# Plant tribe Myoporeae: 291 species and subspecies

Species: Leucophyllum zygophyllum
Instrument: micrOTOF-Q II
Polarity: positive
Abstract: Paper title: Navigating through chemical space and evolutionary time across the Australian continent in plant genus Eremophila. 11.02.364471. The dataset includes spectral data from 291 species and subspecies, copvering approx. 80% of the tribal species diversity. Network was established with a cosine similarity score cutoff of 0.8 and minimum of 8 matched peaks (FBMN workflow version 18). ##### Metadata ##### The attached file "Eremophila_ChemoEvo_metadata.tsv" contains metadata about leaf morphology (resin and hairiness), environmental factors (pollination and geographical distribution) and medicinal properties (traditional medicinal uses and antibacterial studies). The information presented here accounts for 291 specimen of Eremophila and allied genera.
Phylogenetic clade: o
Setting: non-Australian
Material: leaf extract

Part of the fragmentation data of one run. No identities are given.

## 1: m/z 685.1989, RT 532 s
-----
- 177.0563	100
- 339.1097	17
- 131.0485	16
- 181.0505	13
- 147.0451	12
- 178.0590	11
- 163.0424	7
- 685.2035	5
- 329.0963	5
- 340.1079	4
- 323.2879	4
-----

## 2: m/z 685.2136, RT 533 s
-----
- 177.0543	100
- 339.1060	22
- 163.0373	12
- 131.0515	7
- 181.0499	7
- 340.1115	7
- 178.0601	6
- 685.2064	6
- 329.0944	5
- 147.0445	5
- 145.0522	4
- 195.0526	4
- 321.1310	4
- 179.0614	4
- 321.1050	3
- 309.1010	3
-----

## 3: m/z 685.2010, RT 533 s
-----
- 177.0551	100
- 339.1063	14
- 178.0628	14
- 321.1028	12
- 181.0532	11
- 131.0468	10
- 163.0420	7
- 147.0487	6
- 329.0965	5
- 340.1062	5
- 311.0982	4
-----

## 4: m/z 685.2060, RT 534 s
-----
- 177.0536	100
- 339.1067	26
- 178.0573	13
- 181.0472	9
- 131.0485	8
- 321.0973	5
- 147.0449	5
- 309.2322	4
-----

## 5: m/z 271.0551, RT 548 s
-----
- 153.0230	100
- 119.0504	71
- 183.0159	51
-----

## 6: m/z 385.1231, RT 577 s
-----
- 151.0763	100
- 165.0525	24
- 151.0402	21
- 189.0934	9
- 219.0990	8
- 152.0722	8
- 355.1612	7
- 137.0599	6
- 153.0794	5
- 206.0993	5
- 174.0732	4
- 184.1368	4
- 190.1011	3
-----

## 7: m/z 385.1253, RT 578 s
-----
- 151.0764	100
- 165.0553	56
- 151.0376	21
- 189.0916	17
- 137.0610	12
- 152.0759	11
- 355.1495	10
- 219.1024	6
- 217.0889	5
- 355.1030	5
- 190.0960	5
- 166.0595	4
- 149.0261	4
- 167.0901	3
- 175.0711	3
- 337.1632	3
- 355.2258	3
- 324.1593	3
-----

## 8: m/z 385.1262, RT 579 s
-----
- 151.0756	100
- 165.0553	44
- 151.0402	42
- 355.1446	11
- 152.0811	11
- 219.1003	9
- 189.0948	9
- 137.0614	8
- 385.1284	7
- 217.0882	6
- 218.0803	5
- 179.0504	4
- 166.0624	4
- 190.1196	4
- 107.0508	4
- 355.3025	3
- 161.0579	3
-----

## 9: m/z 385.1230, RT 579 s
-----
- 151.0754	100
- 165.0542	54
- 151.0403	22
- 152.0791	17
- 355.1581	11
- 137.0610	11
- 189.0960	10
- 219.1031	8
- 149.0280	4
- 159.0437	4
- 166.0566	3
- 138.0738	3
- 205.0802	3
- 131.0397	3
- 282.1219	3
-----

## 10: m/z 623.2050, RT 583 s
-----
- 131.0489	100
- 293.1068	18
- 103.0512	10
- 132.0515	8
- 313.1012	7
- 275.0999	7
- 294.1227	6
- 145.0487	5
- 149.0610	5
- 165.0549	5
- 237.0946	4
-----

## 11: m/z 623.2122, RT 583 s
-----
- 131.0498	100
- 293.0994	13
- 132.0520	12
- 313.0995	12
- 275.0953	9
- 149.0654	8
- 147.0439	6
- 321.2237	4
- 120.0523	4
-----

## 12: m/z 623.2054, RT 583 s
-----
- 131.0485	100
- 132.0530	18
- 293.0977	16
- 149.0607	12
- 165.0569	7
- 275.0941	6
- 127.0360	5
- 387.2528	4
- 309.1353	3
-----

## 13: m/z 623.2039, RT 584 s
-----
- 131.0491	100
- 293.1000	11
- 275.0948	10
- 149.0588	10
- 165.0530	9
- 132.0525	8
- 623.2113	7
- 313.0964	5
- 276.0974	4
- 137.0636	4
-----

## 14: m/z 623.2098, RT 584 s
-----
- 131.0495	100
- 293.1154	12
- 132.0529	10
- 165.0544	10
- 149.0606	9
- 623.2006	6
- 275.0948	6
- 97.0287	5
- 313.1098	4
- 257.0733	3
- 315.1097	3
-----

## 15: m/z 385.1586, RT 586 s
-----
- 151.0750	100
- 165.0547	25
- 137.0602	14
- 189.0907	9
- 219.1029	8
- 152.0817	5
- 355.1554	5
- 385.1536	4
- 151.0369	4
- 356.1902	4
- 217.0866	3
-----

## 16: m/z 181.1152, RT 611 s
-----
- 107.0853	100
- 93.0694	60
- 121.1012	51
- 163.1134	42
- 135.1171	39
- 95.0856	38
- 91.0542	38
- 105.0690	28
- 79.0535	25
- 77.0399	24
- 119.0866	20
- 81.0672	18
- 139.0748	18
- 121.0646	18
- 145.1013	13
- 67.0539	12
- 125.0579	11
- 108.0865	10
- 94.0759	8
- 83.0518	8
- 97.0643	7
- 69.0683	7
-----

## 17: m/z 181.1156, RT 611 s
-----
- 107.0852	100
- 93.0704	62
- 135.1173	57
- 121.1021	45
- 105.0699	31
- 95.0846	27
- 91.0550	27
- 119.0864	26
- 79.0526	25
- 81.0692	22
- 77.0379	20
- 163.1159	19
- 97.0644	18
- 69.0695	17
- 145.1013	15
- 111.0475	11
- 123.0790	11
- 130.0794	11
- 121.0664	11
- 67.0533	10
- 109.1001	9
- 125.0607	9
-----

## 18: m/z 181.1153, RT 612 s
-----
- 107.0842	100
- 135.1190	67
- 93.0697	61
- 121.1002	61
- 79.0537	46
- 163.1115	44
- 91.0535	43
- 95.0860	35
- 119.0887	26
- 105.0709	21
- 121.0679	20
- 81.0712	20
- 145.1020	16
- 77.0393	14
- 139.0744	13
- 69.0696	12
- 67.0559	10
- 108.0904	10
- 125.0600	8
- 136.1182	8
- 151.0712	7
- 111.0431	7
-----

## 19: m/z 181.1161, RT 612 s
-----
- 107.0860	100
- 93.0690	56
- 135.1180	51
- 121.1000	43
- 95.0862	36
- 91.0538	35
- 79.0530	34
- 105.0700	29
- 163.1115	25
- 121.0634	20
- 119.0852	17
- 97.0669	14
- 145.1010	14
- 69.0705	13
- 81.0696	11
- 139.0769	9
- 67.0526	9
- 77.0407	8
- 108.0866	7
- 94.0727	7
- 120.0905	7
- 153.1281	7
-----

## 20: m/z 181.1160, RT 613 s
-----
- 107.0858	100
- 93.0701	90
- 135.1176	51
- 121.1007	45
- 95.0852	41
- 79.0538	30
- 91.0549	28
- 105.0700	27
- 163.1160	26
- 145.1005	22
- 81.0679	19
- 121.0657	19
- 119.0857	17
- 139.0745	16
- 77.0378	16
- 69.0699	13
- 67.0536	12
- 123.0806	8
- 130.0799	8
- 94.0720	8
- 97.0736	7
- 107.0513	7
-----

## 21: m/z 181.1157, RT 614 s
-----
- 107.0860	100
- 93.0707	70
- 135.1170	58
- 121.1028	53
- 163.1124	36
- 91.0535	34
- 79.0544	33
- 95.0860	31
- 105.0718	25
- 81.0701	23
- 121.0648	22
- 119.0855	22
- 145.1007	21
- 69.0696	18
- 139.0773	16
- 77.0388	15
- 67.0525	14
- 164.1126	10
- 125.0575	9
- 111.0436	8
- 111.0747	8
- 97.0655	8
-----

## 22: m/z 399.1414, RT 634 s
-----
- 151.0755	100
- 152.0835	17
- 165.0576	16
- 369.1319	15
- 179.0375	10
- 155.0734	4
-----

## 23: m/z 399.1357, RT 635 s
-----
- 151.0755	100
- 165.0576	22
- 399.1410	11
- 179.0367	11
- 152.0794	10
- 369.1380	9
- 173.0951	6
- 180.0279	6
- 174.0721	5
- 219.1156	5
-----

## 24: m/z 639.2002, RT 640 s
-----
- 131.0490	100
- 181.0470	24
- 293.1042	23
- 149.0601	18
- 163.0371	17
- 275.0922	14
- 132.0518	13
- 103.0522	8
- 639.2091	8
- 182.0561	7
- 312.0927	6
- 329.1241	5
- 294.1021	5
- 127.0438	4
-----

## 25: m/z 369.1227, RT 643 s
-----
- 135.0451	100
- 151.0749	68
- 149.0237	45
- 165.0564	28
- 131.0473	10
- 136.0465	9
- 152.0767	8
- 339.1228	6
- 309.1707	5
- 314.0592	5
-----

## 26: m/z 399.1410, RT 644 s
-----
- 151.0768	100
- 165.0563	56
- 179.0328	12
- 369.1378	11
- 399.1368	10
- 166.0541	10
- 152.0821	8
- 233.0848	6
- 376.8112	6
- 79.0520	5
- 201.0577	5
-----

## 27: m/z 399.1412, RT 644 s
-----
- 151.0771	100
- 165.0555	75
- 369.1306	15
- 152.0818	13
- 179.0353	11
- 166.0608	10
- 219.0967	9
- 189.0908	7
- 231.0664	6
- 67.8960	5
-----

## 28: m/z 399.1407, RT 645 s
-----
- 165.0560	100
- 151.0748	91
- 166.0579	10
- 152.0791	10
- 369.1767	8
- 179.0313	7
- 369.1345	7
- 219.1100	5
- 203.0737	5
- 194.0818	4
- 173.0661	4
- 368.2700	3
- 109.0643	3
- 189.0881	3
-----

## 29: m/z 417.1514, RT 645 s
-----
- 165.0562	100
- 217.0865	30
- 179.0339	22
- 205.0881	16
- 369.1322	12
- 151.0779	12
- 189.1006	8
- 354.0999	7
- 247.0903	6
- 381.1705	6
- 187.0772	6
- 191.0701	6
- 231.1138	5
- 166.0576	5
- 218.1002	5
- 328.0923	5
- 351.1189	5
- 329.0902	5
- 167.0687	4
- 231.0725	4
- 203.0857	4
-----

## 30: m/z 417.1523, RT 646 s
-----
- 165.0539	100
- 217.0868	37
- 205.0875	18
- 179.0316	17
- 166.0567	15
- 369.1362	11
- 151.0738	9
- 187.0764	8
- 218.0882	6
- 167.0681	6
- 203.1071	6
- 328.0958	5
- 327.0869	5
- 247.1035	4
- 189.0904	4
- 107.0518	4
- 205.1507	4
- 399.0946	4
- 159.0815	4
- 235.0959	4
- 219.0565	3
- 351.1218	3
-----
